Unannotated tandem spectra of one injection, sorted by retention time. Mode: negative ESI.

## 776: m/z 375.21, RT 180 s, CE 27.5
msms <- data.frame(mz = c(164.07, 209.03, 241.09, 255.09, 256.04),
  y = c(4, 3, 4, 100, 3))

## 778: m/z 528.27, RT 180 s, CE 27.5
msms <- data.frame(mz = c(334.10, 335.23, 348.18, 366.21, 367.21, 390.14, 408.07),
  y = c(32, 5, 3, 100, 15, 6, 2))

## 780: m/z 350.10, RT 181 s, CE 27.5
msms <- data.frame(mz = c(306.26),
  y = c(100))

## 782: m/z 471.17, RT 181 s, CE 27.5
msms <- data.frame(mz = c(233.14, 265.19, 277.10, 309.08, 333.14),
  y = c(6, 2, 4, 100, 2))

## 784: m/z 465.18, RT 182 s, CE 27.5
msms <- data.frame(mz = c(189.98, 191.03, 192.07, 271.19, 272.07, 273.11, 446.20),
  y = c(14, 5, 8, 12, 100, 11, 2))

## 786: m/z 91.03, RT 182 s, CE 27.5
msms <- data.frame(mz = c(59.02, 70.89, 88.95, 90.98),
  y = c(4, 6, 3, 100))

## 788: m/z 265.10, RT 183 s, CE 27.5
msms <- data.frame(mz = c(151.90, 194.03, 195.13, 205.96, 222.86),
  y = c(2, 100, 6, 8, 3))

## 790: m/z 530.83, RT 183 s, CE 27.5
msms <- data.frame(mz = c(265.20),
  y = c(100))

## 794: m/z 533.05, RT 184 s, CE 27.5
msms <- data.frame(mz = c(265.02, 266.10, 267.10),
  y = c(100, 71, 13))

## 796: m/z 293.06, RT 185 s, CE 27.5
msms <- data.frame(mz = c(249.08, 250.07),
  y = c(100, 12))

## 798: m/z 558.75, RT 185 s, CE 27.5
msms <- data.frame(mz = c(249.05, 292.98, 514.24, 540.44, 549.63),
  y = c(2, 100, 3, 2, 2))

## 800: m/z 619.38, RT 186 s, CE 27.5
msms <- data.frame(mz = c(208.09, 226.12, 293.09, 300.23, 301.27, 335.27, 340.24, 357.26, 397.26, 448.22, 449.27, 454.31, 470.25, 504.42, 505.42, 506.28, 575.42, 576.51, 584.28, 600.07, 601.21, 602.29),
  y = c(17, 12, 12, 13, 8, 16, 18, 27, 20, 38, 12, 22, 9, 30, 35, 9, 100, 22, 10, 9, 24, 15))

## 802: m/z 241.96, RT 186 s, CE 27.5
msms <- data.frame(mz = c(225.02),
  y = c(100))

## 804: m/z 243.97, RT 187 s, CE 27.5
msms <- data.frame(mz = c(226.16, 227.02),
  y = c(9, 100))

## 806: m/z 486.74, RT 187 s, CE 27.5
msms <- data.frame(mz = c(224.99, 227.02, 242.04, 243.12, 243.93),
  y = c(7, 5, 100, 23, 78))

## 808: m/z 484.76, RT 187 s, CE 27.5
msms <- data.frame(mz = c(225.04, 242.01),
  y = c(5, 100))

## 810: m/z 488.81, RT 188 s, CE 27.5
msms <- data.frame(mz = c(226.09, 226.93, 241.99, 243.03, 243.95, 245.00, 265.16),
  y = c(2, 6, 35, 42, 100, 33, 3))

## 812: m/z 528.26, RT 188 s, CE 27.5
msms <- data.frame(mz = c(300.26, 334.21, 335.16, 366.16, 367.25, 390.22),
  y = c(3, 28, 4, 100, 14, 4))

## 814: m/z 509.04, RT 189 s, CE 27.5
msms <- data.frame(mz = c(224.92, 225.98, 226.94, 241.92, 242.92, 243.92, 245.08, 262.95, 265.06, 464.21, 490.05, 491.01),
  y = c(21, 5, 15, 100, 21, 89, 8, 3, 20, 3, 2, 2))

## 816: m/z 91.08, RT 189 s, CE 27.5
msms <- data.frame(mz = c(58.99, 70.94, 88.92, 91.02),
  y = c(4, 7, 4, 100))

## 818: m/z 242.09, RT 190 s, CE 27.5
msms <- data.frame(mz = c(224.90, 225.97),
  y = c(100, 9))

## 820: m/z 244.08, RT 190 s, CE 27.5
msms <- data.frame(mz = c(198.19, 199.05, 201.10, 226.20, 226.91, 228.00),
  y = c(2, 3, 2, 18, 100, 10))

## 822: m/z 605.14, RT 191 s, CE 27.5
msms <- data.frame(mz = c(412.15, 414.08, 415.18, 583.00, 588.26),
  y = c(13, 100, 2, 2, 5))

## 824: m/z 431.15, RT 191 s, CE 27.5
msms <- data.frame(mz = c(241.07, 243.07, 273.25, 275.22, 276.07, 287.20, 305.14, 306.16, 317.00, 319.19, 320.15, 349.19, 350.49, 351.18, 352.24, 387.05, 413.15),
  y = c(2, 6, 8, 15, 3, 3, 12, 2, 4, 84, 11, 48, 17, 100, 16, 2, 2))

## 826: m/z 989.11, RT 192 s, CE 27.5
msms <- data.frame(mz = c(485.00, 665.16, 780.40, 922.26, 930.88, 931.86, 941.05, 943.58, 948.62, 949.68, 957.21, 957.86, 958.55, 965.69, 966.47, 967.27, 968.11, 970.40, 971.14, 972.00),
  y = c(2, 2, 2, 3, 6, 3, 2, 3, 8, 9, 11, 100, 54, 6, 43, 81, 12, 9, 22, 11))

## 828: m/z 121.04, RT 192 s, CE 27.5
msms <- data.frame(mz = c(76.90, 93.06, 120.93),
  y = c(4, 1, 100))

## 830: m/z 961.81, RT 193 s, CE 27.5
msms <- data.frame(mz = c(677.62, 678.47, 777.32, 855.88, 868.58, 877.53, 878.37, 882.34, 883.26, 904.19, 904.99, 930.76, 931.52, 939.79, 940.59, 944.63),
  y = c(16, 4, 3, 11, 6, 17, 10, 12, 4, 18, 6, 17, 5, 100, 43, 5))

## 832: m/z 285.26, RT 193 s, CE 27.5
msms <- data.frame(mz = c(113.08, 131.05, 131.99, 167.38, 171.01, 194.01, 195.02, 197.03, 198.14, 209.94, 211.02, 222.23, 223.33, 224.15, 239.26, 240.26, 241.15, 242.12, 253.99, 256.07, 267.06, 285.38),
  y = c(5, 100, 6, 5, 3, 15, 5, 39, 7, 75, 18, 4, 10, 7, 9, 7, 63, 6, 3, 5, 13, 4))

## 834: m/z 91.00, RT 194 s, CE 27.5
msms <- data.frame(mz = c(58.92, 70.90, 88.96, 90.90),
  y = c(4, 7, 2, 100))

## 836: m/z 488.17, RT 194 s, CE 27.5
msms <- data.frame(mz = c(265.12, 376.15, 406.22, 408.18, 409.29),
  y = c(6, 8, 12, 100, 22))

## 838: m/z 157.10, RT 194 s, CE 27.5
msms <- data.frame(mz = c(85.08, 96.98, 111.12, 112.25, 113.00, 125.94, 127.15, 128.84, 139.11, 157.07),
  y = c(1, 1, 1, 1, 10, 1, 1, 1, 4, 100))

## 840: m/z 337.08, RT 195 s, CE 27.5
msms <- data.frame(mz = c(293.13, 294.08),
  y = c(100, 9))

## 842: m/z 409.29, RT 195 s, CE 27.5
msms <- data.frame(mz = c(329.21, 330.23, 391.17),
  y = c(100, 20, 2))

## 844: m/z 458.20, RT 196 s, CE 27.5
msms <- data.frame(mz = c(148.07, 152.12, 190.02, 190.99, 222.98, 232.20, 234.04, 267.07, 337.19, 348.04, 349.15, 359.15, 386.12, 395.99, 397.94, 399.20, 413.13, 414.20, 415.14, 439.06, 440.26, 441.13),
  y = c(11, 4, 100, 4, 12, 5, 11, 7, 4, 15, 4, 5, 3, 4, 3, 15, 7, 7, 4, 23, 19, 6))

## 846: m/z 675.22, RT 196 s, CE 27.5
msms <- data.frame(mz = c(277.10, 278.01, 292.14, 293.10, 294.04, 337.07, 338.11),
  y = c(9, 4, 4, 31, 7, 100, 16))

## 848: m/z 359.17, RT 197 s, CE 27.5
msms <- data.frame(mz = c(278.05, 313.07, 314.14, 315.07, 316.04),
  y = c(3, 7, 5, 100, 21))

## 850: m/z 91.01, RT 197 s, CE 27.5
msms <- data.frame(mz = c(58.92, 70.95, 88.96, 90.95),
  y = c(4, 4, 2, 100))

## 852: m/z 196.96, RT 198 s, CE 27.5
msms <- data.frame(mz = c(124.87, 153.00, 154.06, 164.98, 178.82, 181.03),
  y = c(100, 4, 3, 26, 4, 10))

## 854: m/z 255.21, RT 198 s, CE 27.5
msms <- data.frame(mz = c(74.03, 85.16, 86.91, 130.96, 154.05, 167.16, 180.09, 185.91, 192.04, 193.17, 198.03, 210.43, 211.14, 212.15, 221.88, 223.25, 226.17, 236.60, 237.30, 238.16, 255.01),
  y = c(12, 2, 3, 11, 3, 5, 17, 4, 3, 4, 4, 18, 100, 11, 4, 3, 3, 21, 20, 12, 8))

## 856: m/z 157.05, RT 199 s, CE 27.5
msms <- data.frame(mz = c(87.01, 97.06, 112.98, 113.95, 138.82, 157.09),
  y = c(1, 1, 6, 1, 3, 100))

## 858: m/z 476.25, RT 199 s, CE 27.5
msms <- data.frame(mz = c(194.15, 281.08, 282.20),
  y = c(5, 100, 10))

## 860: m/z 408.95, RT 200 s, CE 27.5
msms <- data.frame(mz = c(163.04, 164.14, 180.07, 204.13, 217.84, 281.11, 282.09, 283.01, 299.20, 321.23, 328.33, 329.17, 330.34, 334.23, 345.87, 364.26, 365.22, 367.03, 372.13, 390.01, 391.19),
  y = c(3, 2, 10, 3, 4, 9, 32, 3, 5, 2, 2, 100, 16, 3, 2, 17, 19, 2, 4, 12, 18))

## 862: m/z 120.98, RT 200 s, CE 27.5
msms <- data.frame(mz = c(77.07, 120.91),
  y = c(5, 100))

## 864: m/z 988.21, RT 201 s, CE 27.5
msms <- data.frame(mz = c(905.85, 921.59, 957.20, 958.10, 966.29, 966.95, 967.81, 969.13, 970.18, 971.01, 977.46, 978.26),
  y = c(3, 2, 11, 7, 100, 28, 2, 13, 8, 2, 3, 2))

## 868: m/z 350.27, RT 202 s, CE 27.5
msms <- data.frame(mz = c(211.19, 245.05, 263.08, 264.19, 332.13),
  y = c(12, 26, 100, 6, 3))

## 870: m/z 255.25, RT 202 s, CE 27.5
msms <- data.frame(mz = c(121.26, 144.74, 149.14, 154.03, 176.15, 193.46, 206.06, 207.26, 210.00, 211.17, 211.98, 213.37, 219.16, 224.84, 227.20, 235.41, 236.41, 237.14, 238.28, 240.10, 253.71, 255.38),
  y = c(7, 16, 16, 33, 11, 8, 11, 11, 25, 100, 30, 13, 10, 8, 32, 9, 7, 60, 24, 34, 17, 34))

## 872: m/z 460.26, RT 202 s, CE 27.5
msms <- data.frame(mz = c(137.01, 281.09, 282.11),
  y = c(4, 100, 13))

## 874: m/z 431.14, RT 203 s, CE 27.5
msms <- data.frame(mz = c(165.04, 241.26, 243.03, 258.17, 273.08, 274.17, 275.18, 276.27, 286.90, 290.15, 305.14, 306.25, 317.07, 319.13, 320.09, 334.14, 349.19, 350.24, 351.13, 352.30, 355.32, 412.24),
  y = c(3, 10, 7, 3, 28, 7, 26, 4, 4, 7, 44, 11, 9, 85, 17, 4, 100, 27, 69, 16, 3, 5))

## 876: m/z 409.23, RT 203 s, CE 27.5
msms <- data.frame(mz = c(166.96, 263.43, 329.30, 330.35, 364.11, 365.16, 366.20, 367.19, 379.44, 390.33, 391.13, 392.25),
  y = c(2, 4, 100, 33, 8, 4, 2, 3, 4, 7, 5, 6))

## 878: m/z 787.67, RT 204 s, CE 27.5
msms <- data.frame(mz = c(710.23, 728.52, 769.77, 770.48, 778.70, 779.56),
  y = c(2, 5, 18, 3, 100, 13))

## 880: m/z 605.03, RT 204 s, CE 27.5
msms <- data.frame(mz = c(397.20, 412.16, 414.14, 588.15),
  y = c(2, 19, 100, 3))

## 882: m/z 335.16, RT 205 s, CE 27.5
msms <- data.frame(mz = c(96.90, 164.06, 205.14, 249.08, 255.23, 256.21, 263.21, 267.23, 290.22, 291.18, 292.17, 293.03, 295.06, 307.18, 312.26, 316.08, 317.04, 318.12),
  y = c(100, 2, 17, 3, 3, 4, 2, 3, 10, 17, 11, 7, 6, 12, 5, 3, 6, 2))

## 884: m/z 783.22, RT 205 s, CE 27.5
msms <- data.frame(mz = c(648.39, 719.45, 720.41, 745.52, 765.10, 766.00, 774.17, 775.00),
  y = c(2, 6, 3, 2, 15, 4, 100, 11))

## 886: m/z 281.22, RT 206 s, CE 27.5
msms <- data.frame(mz = c(219.12, 263.09, 264.15),
  y = c(3, 100, 2))

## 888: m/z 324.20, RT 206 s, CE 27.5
msms <- data.frame(mz = c(121.02, 166.93, 187.06, 205.18, 206.14, 249.21, 250.09, 262.18, 263.29, 267.13, 280.22, 281.15, 306.15, 307.18),
  y = c(2, 3, 4, 100, 15, 29, 4, 31, 14, 5, 23, 8, 79, 18))

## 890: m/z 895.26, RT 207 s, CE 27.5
msms <- data.frame(mz = c(774.07, 783.18, 783.92, 796.25, 812.93, 833.75, 834.41, 841.14, 842.08, 850.20, 851.06, 856.15, 857.10, 862.25, 865.17, 865.88, 870.92, 871.57, 877.14, 878.11, 879.97, 880.72),
  y = c(9, 15, 5, 3, 3, 12, 5, 7, 3, 25, 6, 29, 9, 9, 100, 21, 46, 66, 16, 3, 87, 55))

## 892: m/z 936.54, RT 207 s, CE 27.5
msms <- data.frame(mz = c(539.17, 540.40, 619.29, 637.21, 720.38, 810.13, 874.16, 891.17, 891.95, 897.07, 904.02, 905.86, 910.29, 913.00, 913.74, 914.47, 917.28, 918.15, 918.86, 919.84, 926.12, 927.32),
  y = c(8, 2, 4, 8, 3, 2, 8, 4, 4, 3, 8, 100, 6, 20, 29, 3, 7, 5, 14, 7, 21, 9))

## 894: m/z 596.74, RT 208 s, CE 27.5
msms <- data.frame(mz = c(566.52, 570.61, 574.39, 576.49, 577.26, 580.70, 584.49, 586.38, 587.04),
  y = c(13, 8, 2, 100, 23, 41, 2, 77, 5))

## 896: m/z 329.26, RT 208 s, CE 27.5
msms <- data.frame(mz = c(137.03, 253.22, 267.15, 271.21, 272.25, 285.21, 311.17, 312.28),
  y = c(2, 7, 4, 100, 16, 6, 32, 7))

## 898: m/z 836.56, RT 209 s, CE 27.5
msms <- data.frame(mz = c(398.27, 428.31, 503.41, 521.38, 522.30, 626.39, 689.37, 719.44, 806.52, 807.57, 818.44, 819.55),
  y = c(3, 5, 3, 38, 10, 3, 3, 4, 100, 40, 29, 13))

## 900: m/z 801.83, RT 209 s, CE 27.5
msms <- data.frame(mz = c(756.51, 757.49, 783.40, 784.26, 792.64, 793.47),
  y = c(5, 2, 7, 8, 100, 15))

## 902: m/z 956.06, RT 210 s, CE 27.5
msms <- data.frame(mz = c(634.35, 897.01, 925.00, 925.71, 934.03, 934.91),
  y = c(3, 3, 12, 18, 58, 100))

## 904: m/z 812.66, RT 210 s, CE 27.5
msms <- data.frame(mz = c(699.55, 731.15, 739.55, 740.39, 764.72, 768.30, 777.24, 778.33, 779.48, 781.61, 782.25, 794.31, 795.16, 803.38, 804.12, 805.17),
  y = c(3, 2, 5, 5, 2, 2, 2, 8, 7, 3, 4, 5, 10, 100, 81, 4))

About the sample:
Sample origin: Rattus norvegicus
Mass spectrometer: Thermo Q Exactive Orbitrap
Material: brain tissue
Method: negative mode, reversed phase C18-PFP
This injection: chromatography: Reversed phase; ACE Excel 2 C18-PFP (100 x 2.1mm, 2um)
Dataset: Cocaine administration and withdrawal
